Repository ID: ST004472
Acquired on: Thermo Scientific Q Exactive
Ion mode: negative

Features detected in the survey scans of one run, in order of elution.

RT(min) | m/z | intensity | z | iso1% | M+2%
1.08 | 300.968 | 1.4e5 | - | - | -
1.08 | 222.990 | 1.0e5 | - | - | -
1.08 | 229.009 | 1.2e5 | - | - | -
1.08 | 239.059 | 1.1e5 | - | - | -
1.15 | 146.966 | 6.3e5 | - | - | -
1.15 | 124.984 | 4.6e5 | - | - | -
1.15 | 103.015 | 1.7e5 | - | - | -
1.15 | 183.037 | 1.5e5 | - | - | -
1.15 | 339.927 | 1.4e5 | - | - | -
1.17 | 116.071 | 8.7e5 | - | - | -
1.17 | 171.139 | 2.9e5 | 1 | 11 | -
1.17 | 115.076 | 2.9e5 | - | - | -
1.17 | 129.092 | 2.1e5 | - | - | -
1.17 | 146.024 | 2.0e5 | - | - | -
1.17 | 143.071 | 1.8e5 | 1 | 7 | -
1.17 | 157.087 | 1.6e5 | - | - | -
1.17 | 151.040 | 1.5e5 | - | - | -
1.17 | 171.102 | 1.4e5 | - | - | -
1.17 | 86.025 | 1.0e5 | - | - | -
1.17 | 169.087 | 1.4e5 | - | - | -
1.17 | 150.002 | 1.2e5 | - | - | -
1.18 | 129.055 | 3.0e5 | - | - | -
1.18 | 326.110 | 1.2e5 | - | - | -
1.19 | 115.040 | 5.8e5 | - | - | -
1.23 | 74.024 | 1.2e5 | - | - | -
1.26 | 118.918 | 1.3e5 | - | - | -
1.54 | 111.020 | 2.6e5 | - | - | -
1.59 | 210.931 | 1.2e5 | - | - | -
1.65 | 208.934 | 3.1e5 | - | - | -
1.67 | 112.955 | 2.3e5 | - | - | -
1.72 | 95.952 | 4.6e5 | - | - | -
1.72 | 235.953 | 2.9e5 | - | - | -
1.86 | 122.976 | 1.1e5 | - | - | -
1.94 | 273.127 | 4.6e5 | 2 | 26 | -
1.95 | 498.930 | 1.1e5 | - | - | -
1.95 | 268.041 | 9.9e4 | 2 | 26 | -
1.95 | 259.111 | 2.4e5 | 2 | 26 | -
1.96 | 500.101 | 1.3e5 | 1 | 27 | -
1.98 | 217.976 | 4.6e5 | - | - | -
1.98 | 295.129 | 2.1e5 | - | - | -
1.98 | 321.043 | 1.3e5 | - | - | -
1.99 | 305.049 | 2.8e5 | - | - | -
1.99 | 288.122 | 2.8e5 | 2 | 32 | -
1.99 | 534.301 | 1.2e5 | 1 | 37 | -
1.99 | 308.137 | 2.9e5 | 2 | 35 | -
1.99 | 307.111 | 1.2e5 | 2 | 29 | -
2.01 | 279.163 | 1.6e5 | - | - | -
2.01 | 215.997 | 1.3e5 | - | - | -
2.01 | 289.130 | 3.4e5 | 2 | 33 | -
2.01 | 295.111 | 2.6e5 | 2 | 29 | -
2.01 | 484.304 | 2.0e5 | 1 | 28 | -
2.01 | 479.319 | 1.8e5 | 1 | 32 | -
2.01 | 281.626 | 1.3e5 | - | - | -
2.01 | 105.920 | 1.2e5 | - | - | -
2.01 | 337.205 | 1.1e5 | - | - | -
2.01 | 287.114 | 1.1e5 | 2 | 38 | -
2.01 | 200.986 | 9.8e4 | - | - | -
2.02 | 239.997 | 3.9e5 | - | - | -
2.02 | 309.174 | 3.8e5 | 1 | 15 | -
2.02 | 315.127 | 2.1e5 | 2 | 34 | -
2.04 | 216.994 | 1.2e5 | - | - | -
2.04 | 309.127 | 1.9e5 | 2 | 35 | -
2.05 | 172.991 | 7.2e5 | 1 | 8 | 5
2.05 | 281.059 | 4.6e5 | 2 | 30 | -
2.05 | 250.145 | 3.7e5 | 1 | 15 | -
2.05 | 303.127 | 1.8e5 | - | - | -
2.05 | 481.299 | 3.1e5 | 1 | 28 | -
2.05 | 353.200 | 2.0e5 | - | - | -
2.05 | 267.109 | 1.3e5 | 2 | 27 | -
2.06 | 397.226 | 1.0e5 | 1 | 27 | -
2.07 | 316.134 | 2.6e5 | 2 | 45 | -
2.07 | 483.169 | 5.9e5 | 1 | 25 | -
2.07 | 301.129 | 1.9e5 | - | - | -
2.07 | 310.135 | 1.2e5 | 2 | 30 | -
2.07 | 456.274 | 1.1e5 | - | - | -
2.07 | 308.001 | 1.0e5 | - | - | -
2.08 | 308.119 | 3.5e5 | 2 | 34 | -
2.08 | 339.044 | 1.6e5 | - | - | -
2.08 | 296.119 | 5.6e5 | 2 | 34 | -
2.08 | 246.075 | 1.3e5 | - | - | -
2.08 | 316.117 | 1.0e5 | - | - | -
2.09 | 249.149 | 1.7e5 | - | - | -
2.09 | 547.282 | 2.6e5 | 1 | 34 | 11
2.09 | 301.139 | 2.5e5 | - | - | -
2.09 | 299.629 | 1.2e5 | 2 | 39 | -
2.10 | 315.136 | 7.8e5 | - | - | -
2.10 | 535.283 | 6.2e5 | 1 | 32 | 12
2.10 | 283.110 | 5.7e5 | 1 | 16 | -
2.10 | 653.301 | 3.2e5 | - | - | -
2.10 | 421.226 | 2.6e5 | 1 | 26 | -
2.10 | 323.124 | 1.3e5 | - | - | -
2.11 | 297.628 | 1.3e5 | - | - | -
2.12 | 300.637 | 7.3e5 | - | - | -
2.12 | 307.158 | 1.6e5 | 1 | 16 | -
2.12 | 201.022 | 1.3e5 | - | - | -
2.12 | 243.992 | 5.1e5 | 1 | 9 | -
2.12 | 324.132 | 1.9e5 | 2 | 39 | -
2.12 | 815.486 | 1.7e5 | - | - | -
2.12 | 497.293 | 1.5e5 | 1 | 25 | -
2.12 | 317.212 | 1.2e5 | - | - | -
2.12 | 304.135 | 1.1e5 | - | - | -
2.12 | 247.082 | 1.1e5 | - | - | -
2.12 | 654.304 | 1.1e5 | - | - | -
2.13 | 817.501 | 5.3e5 | - | - | -
2.13 | 321.174 | 2.3e5 | - | - | -
2.13 | 285.614 | 7.1e5 | 2 | 33 | -
2.13 | 287.619 | 1.1e5 | - | - | -
2.14 | 818.504 | 2.8e5 | 1 | 57 | 22
2.14 | 223.134 | 2.2e5 | 1 | 16 | -
2.14 | 298.072 | 1.3e5 | 1 | 21 | -
2.14 | 315.196 | 1.2e5 | - | - | -
2.15 | 268.997 | 1.6e5 | - | - | -
2.16 | 290.083 | 1.5e5 | 2 | 38 | -
2.17 | 280.612 | 5.1e5 | 2 | 35 | -
2.17 | 269.212 | 1.1e5 | - | - | -
2.17 | 239.013 | 6.1e5 | 1 | 11 | -
2.17 | 432.221 | 5.1e5 | 1 | 32 | -
2.17 | 297.127 | 3.5e5 | - | - | -
2.17 | 373.180 | 3.1e5 | 1 | 31 | -
2.17 | 303.109 | 2.6e5 | 2 | 41 | -
2.17 | 257.176 | 2.0e5 | - | - | -
2.17 | 434.237 | 1.2e5 | 1 | 36 | -
2.17 | 281.619 | 1.1e5 | - | - | -
2.18 | 551.267 | 1.2e5 | 1 | 30 | -
2.18 | 183.175 | 1.1e5 | - | - | -
2.19 | 293.612 | 1.6e5 | - | - | -
2.20 | 497.167 | 1.6e5 | 1 | 27 | -
2.20 | 248.080 | 7.8e5 | 2 | 30 | -
2.20 | 451.273 | 1.0e5 | 1 | 25 | -
2.21 | 307.627 | 1.9e5 | - | - | -
2.21 | 209.118 | 1.2e5 | - | - | -
2.21 | 241.072 | 1.5e5 | 2 | 23 | -
2.22 | 239.129 | 2.0e5 | - | - | -
2.22 | 304.117 | 1.2e5 | - | - | -
2.22 | 343.249 | 1.1e5 | - | - | -
2.23 | 513.288 | 1.6e5 | 1 | 27 | -
2.24 | 269.131 | 1.8e5 | - | - | -
2.24 | 475.180 | 1.2e5 | 1 | 24 | -
2.26 | 301.627 | 1.6e5 | - | - | -
2.27 | 313.238 | 1.4e5 | - | - | -
2.27 | 221.083 | 1.3e5 | - | - | -
2.27 | 450.301 | 9.9e4 | 1 | 32 | -
2.28 | 308.635 | 2.4e5 | - | - | -
2.29 | 430.332 | 7.0e5 | 1 | 30 | -
2.29 | 271.228 | 2.5e5 | - | - | -
2.29 | 386.273 | 1.3e5 | 1 | 38 | -
2.29 | 440.316 | 1.0e5 | - | - | -
2.29 | 793.501 | 2.3e5 | 1 | 53 | -
2.29 | 473.164 | 2.0e5 | 1 | 24 | -
2.29 | 137.024 | 1.7e5 | - | - | -
2.29 | 428.317 | 1.6e5 | 1 | 28 | -
2.30 | 515.304 | 7.6e5 | 1 | 30 | -
2.30 | 296.606 | 5.6e5 | 2 | 42 | -
2.30 | 593.228 | 3.6e5 | - | - | -
2.30 | 795.516 | 1.7e5 | 1 | 45 | -
2.30 | 426.301 | 1.7e5 | - | - | -
2.30 | 277.145 | 1.6e5 | - | - | -
2.30 | 416.317 | 1.4e5 | 1 | 37 | -
2.30 | 414.304 | 1.2e5 | - | - | -
2.30 | 767.486 | 1.0e5 | - | - | -
2.30 | 269.118 | 9.9e4 | - | - | -
2.30 | 232.024 | 1.3e5 | - | - | -
2.30 | 358.242 | 1.2e5 | - | - | -
2.30 | 171.012 | 1.1e5 | - | - | -
2.30 | 181.087 | 1.1e5 | - | - | -
2.32 | 402.301 | 3.1e5 | - | - | -
2.32 | 360.200 | 2.5e5 | 1 | 32 | -
2.32 | 745.501 | 2.1e5 | - | - | -
2.32 | 339.217 | 2.0e5 | 1 | 30 | -
2.32 | 370.278 | 1.5e5 | - | - | -
2.32 | 394.332 | 1.5e5 | - | - | -
2.32 | 655.472 | 6.1e5 | - | - | -
2.32 | 367.358 | 4.7e5 | - | - | -
2.32 | 382.332 | 2.6e5 | 1 | 29 | -
2.32 | 743.485 | 1.8e5 | - | - | -
2.32 | 300.619 | 1.7e5 | - | - | -
2.32 | 312.132 | 1.6e5 | - | - | -
2.32 | 195.139 | 1.0e5 | - | - | -
2.33 | 379.357 | 1.6e5 | - | - | -
2.33 | 342.246 | 1.5e5 | - | - | -
2.33 | 328.051 | 1.3e5 | - | - | -
2.33 | 353.342 | 4.6e5 | 1 | 27 | -
2.33 | 351.326 | 3.3e5 | - | - | -
2.33 | 368.316 | 3.2e5 | 1 | 24 | -
2.33 | 169.087 | 1.9e5 | - | - | -
2.33 | 355.167 | 1.5e5 | - | - | -
2.33 | 284.247 | 1.1e5 | - | - | -
2.34 | 269.139 | 6.3e5 | 1 | 15 | -
2.34 | 656.475 | 3.2e5 | - | - | -
2.34 | 348.141 | 2.1e5 | 2 | 45 | -
2.34 | 392.317 | 2.0e5 | - | - | -
2.34 | 368.361 | 1.5e5 | - | - | -
2.34 | 334.282 | 1.2e5 | - | - | -
2.34 | 525.252 | 1.0e5 | - | - | -
2.34 | 263.130 | 2.3e5 | - | - | -
2.34 | 423.220 | 1.7e5 | - | - | -
2.34 | 747.516 | 1.5e5 | 1 | 48 | -
2.34 | 168.066 | 1.1e5 | - | - | -
2.35 | 357.279 | 6.4e5 | 1 | 25 | -
2.35 | 335.295 | 3.0e5 | 1 | 26 | -
